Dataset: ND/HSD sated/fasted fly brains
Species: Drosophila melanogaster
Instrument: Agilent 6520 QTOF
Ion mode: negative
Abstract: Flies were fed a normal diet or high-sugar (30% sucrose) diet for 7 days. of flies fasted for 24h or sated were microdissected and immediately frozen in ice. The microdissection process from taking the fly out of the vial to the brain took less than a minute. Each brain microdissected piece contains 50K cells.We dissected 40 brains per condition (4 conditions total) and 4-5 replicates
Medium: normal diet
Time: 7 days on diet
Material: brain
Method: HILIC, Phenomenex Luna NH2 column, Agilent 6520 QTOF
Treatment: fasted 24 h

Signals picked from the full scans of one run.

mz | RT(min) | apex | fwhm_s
1008.027 | 2.48 | 7.8e2 | 12
1003.925 | 2.48 | 6.4e2 | 25
727.548 | 2.49 | 1.5e3 | 10
315.273 | 2.49 | 1.3e3 | 7
227.198 | 2.49 | 1.3e3 | 6
313.257 | 2.51 | 1.1e3 | 9
1010.018 | 2.51 | 9.7e2 | 9
129.091 | 2.51 | 8.0e2 | 57
112.985 | 2.51 | 6.5e2 | 22
232.922 | 2.53 | 1.9e3 | 12
292.892 | 2.53 | 1.3e3 | 8
156.946 | 2.53 | 1.1e3 | 11
336.897 | 2.53 | 1.0e3 | 9
1036.055 | 2.53 | 8.5e2 | 17
715.511 | 2.53 | 7.6e2 | 8
143.107 | 2.54 | 1.9e3 | 30
121.030 | 2.54 | 1.3e3 | 10
855.978 | 2.54 | 1.1e3 | 16
375.280 | 2.54 | 1.0e3 | 7
1010.029 | 2.54 | 9.9e2 | 15
258.922 | 2.54 | 9.0e2 | 17
496.340 | 2.54 | 8.9e2 | 9
1008.037 | 2.54 | 7.7e2 | 17
352.858 | 2.54 | 7.2e2 | 5
896.012 | 2.54 | 6.6e2 | 10
329.250 | 2.54 | 6.5e2 | 14
727.994 | 2.56 | 1.7e3 | 18
212.075 | 2.56 | 1.4e3 | 27
115.076 | 2.56 | 1.3e3 | 27
179.072 | 2.56 | 1.3e3 | 7
994.030 | 2.56 | 1.1e3 | 18
161.028 | 2.56 | 1.1e3 | 14
867.002 | 2.56 | 1.1e3 | 10
211.134 | 2.56 | 1.0e3 | 6
963.001 | 2.56 | 9.8e2 | 15
159.083 | 2.56 | 9.4e2 | 7
206.163 | 2.56 | 8.1e2 | 5
369.241 | 2.58 | 1.1e3 | 6
794.006 | 2.58 | 7.7e2 | 31
358.874 | 2.58 | 7.5e2 | 7
848.603 | 2.59 | 1.8e3 | 8
345.251 | 2.59 | 6.9e2 | 12
745.560 | 2.59 | 6.6e2 | 8
699.496 | 2.61 | 2.0e3 | 6
697.480 | 2.61 | 1.9e3 | 8
671.464 | 2.61 | 1.5e3 | 7
832.590 | 2.61 | 1.2e3 | 7
802.560 | 2.61 | 1.2e3 | 6
727.539 | 2.61 | 1.1e3 | 6
756.557 | 2.61 | 1.1e3 | 6
768.542 | 2.61 | 1.0e3 | 15
723.493 | 2.61 | 1.0e3 | 6
673.481 | 2.61 | 8.8e2 | 15
725.510 | 2.61 | 8.5e2 | 9
764.532 | 2.63 | 2.0e3 | 6
341.278 | 2.63 | 1.9e3 | 5
838.555 | 2.63 | 1.8e3 | 7
830.594 | 2.63 | 1.6e3 | 6
812.543 | 2.63 | 1.5e3 | 7
762.526 | 2.63 | 1.3e3 | 5
151.039 | 2.63 | 1.2e3 | 9
183.148 | 2.63 | 1.1e3 | 10
828.569 | 2.63 | 1.0e3 | 6
388.271 | 2.63 | 1.0e3 | 18
805.574 | 2.63 | 9.3e2 | 5
806.576 | 2.63 | 9.2e2 | 9
695.459 | 2.63 | 8.5e2 | 9
826.544 | 2.63 | 7.3e2 | 6
1042.039 | 2.64 | 1.1e3 | 23
204.124 | 2.64 | 1.0e3 | 6
1078.117 | 2.64 | 6.7e2 | 15
614.313 | 2.66 | 2.0e3 | 7
616.325 | 2.66 | 1.7e3 | 5
409.234 | 2.66 | 1.5e3 | 7
506.323 | 2.66 | 1.5e3 | 6
230.093 | 2.66 | 1.3e3 | 6
550.313 | 2.66 | 8.5e2 | 6
505.312 | 2.66 | 7.9e2 | 6
133.051 | 2.66 | 7.3e2 | 5
457.231 | 2.66 | 6.8e2 | 4
576.329 | 2.68 | 2.0e3 | 6
279.244 | 2.68 | 1.6e3 | 9
588.298 | 2.68 | 1.6e3 | 6
504.309 | 2.68 | 1.5e3 | 6
478.293 | 2.68 | 1.4e3 | 7
590.310 | 2.68 | 1.3e3 | 5
480.306 | 2.68 | 1.3e3 | 7
530.292 | 2.68 | 1.2e3 | 6
566.345 | 2.68 | 7.8e2 | 9
688.539 | 2.68 | 6.5e2 | 18
526.312 | 2.69 | 1.5e3 | 6
280.414 | 2.69 | 9.7e2 | 7
194.081 | 2.69 | 8.8e2 | 10
319.152 | 2.69 | 7.4e2 | 14
193.063 | 2.71 | 9.7e2 | 8
227.200 | 2.71 | 9.0e2 | 14
261.061 | 2.71 | 6.8e2 | 12
248.971 | 2.73 | 1.9e3 | 10
687.544 | 2.73 | 1.4e3 | 6
324.218 | 2.73 | 6.7e2 | 11
